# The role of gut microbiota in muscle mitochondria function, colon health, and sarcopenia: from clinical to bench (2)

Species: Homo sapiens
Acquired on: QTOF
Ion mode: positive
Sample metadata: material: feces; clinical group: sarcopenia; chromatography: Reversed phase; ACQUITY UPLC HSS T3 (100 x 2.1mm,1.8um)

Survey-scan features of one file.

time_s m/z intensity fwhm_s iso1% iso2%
638 352.321 4.2e2 4 - -
638 280.263 1.8e3 3 20 -
638 619.435 1.2e3 5 21 -
639 618.426 1.7e3 4 - -
639 328.263 1.3e3 3 29 -
639 185.115 9.1e2 17 - -
639 615.485 8.8e2 9 - -
639 326.305 4.4e2 2 - -
640 283.175 4.0e2 7 - -
640 403.281 3.5e2 3 - -
640 393.261 1.0e3 5 - -
641 353.269 5.1e2 5 - -
641 479.274 4.2e2 2 - -
641 483.408 1.4e3 9 - -
641 290.248 8.5e2 3 - -
641 239.149 5.9e2 8 - -
641 376.254 4.4e2 7 - -
641 388.318 4.2e2 2 - -
641 89.060 3.5e2 8 - -
642 531.386 1.2e3 9 31 -
642 366.337 1.4e3 3 - -
642 474.225 1.4e3 3 30 -
643 300.230 1.6e3 4 - -
643 555.487 8.4e2 2 - -
643 400.312 3.8e2 6 - -
643 602.431 3.4e2 3 - -
643 560.368 1.0e3 12 36 -
644 439.382 1.1e3 9 - -
644 350.326 6.1e2 8 - -
644 195.122 5.6e2 11 - -
644 355.282 5.6e2 9 - -
644 151.096 4.7e2 7 - -
644 312.158 2.7e2 6 - -
645 158.964 3.4e2 8 - -
645 485.322 3.6e2 3 - -
646 461.362 1.9e3 4 - -
646 444.339 6.2e2 9 - -
647 399.308 1.5e3 8 - -
647 444.251 1.3e3 4 32 -
647 367.284 1.1e3 3 - -
647 377.326 5.8e2 9 - -
647 660.292 4.6e2 21 - -
647 349.273 4.0e2 2 - -
647 389.266 6.8e2 4 - -
647 328.263 6.2e2 2 - -
648 339.289 2.8e2 2 - -
648 499.338 2.5e2 4 - -
650 290.247 6.1e2 4 - -
650 256.264 5.7e2 4 - -
650 380.287 3.9e2 3 - -
650 158.964 2.7e2 3 - -
650 361.274 7.9e2 5 - -
650 299.294 7.5e2 4 - -
651 551.264 8.2e2 3 - -
651 417.240 4.2e2 7 - -
651 629.475 2.5e2 4 - -
651 379.284 1.6e3 4 - -
651 319.263 1.1e3 6 - -
652 130.159 4.6e2 129 - -
653 340.321 7.9e2 3 - -
653 599.408 9.8e2 3 - -
653 435.288 3.6e2 2 - -
653 457.330 3.6e2 5 - -
654 185.115 5.2e2 8 - -
655 817.510 7.1e2 2 - -
655 456.320 3.6e2 4 - -
656 531.274 1.2e3 3 31 -
656 330.279 1.1e3 3 - -
656 339.289 9.0e2 4 - -
657 548.300 5.8e2 3 - -
657 427.355 3.3e2 8 - -
658 429.335 6.7e2 12 - -
658 297.279 5.2e2 3 - -
658 415.320 3.4e2 4 - -
659 654.331 1.6e3 3 30 -
659 443.349 1.4e3 11 - -
659 304.263 8.5e2 4 - -
659 637.304 7.3e2 3 - -
659 659.285 6.5e2 2 - -
659 445.367 4.2e2 9 - -
659 419.277 5.6e2 4 - -
659 410.268 4.7e2 2 - -
659 447.346 3.4e2 5 - -
660 292.263 4.8e2 3 - -
660 364.321 4.4e2 8 - -
660 663.453 3.1e2 9 - -
661 448.284 1.1e3 7 37 -
661 323.295 5.4e2 2 - -
661 279.232 3.5e2 7 - -
662 599.408 7.8e2 3 - -
662 679.416 6.6e2 2 - -
662 424.284 1.1e3 3 - -
662 435.289 4.4e2 2 - -
663 716.550 3.5e2 9 - -
664 305.284 1.4e3 4 31 -
664 365.305 9.5e2 5 - -
665 567.296 7.2e2 4 - -
665 672.524 5.7e2 13 - -
666 280.263 7.0e2 3 - -
666 398.326 6.4e2 9 - -
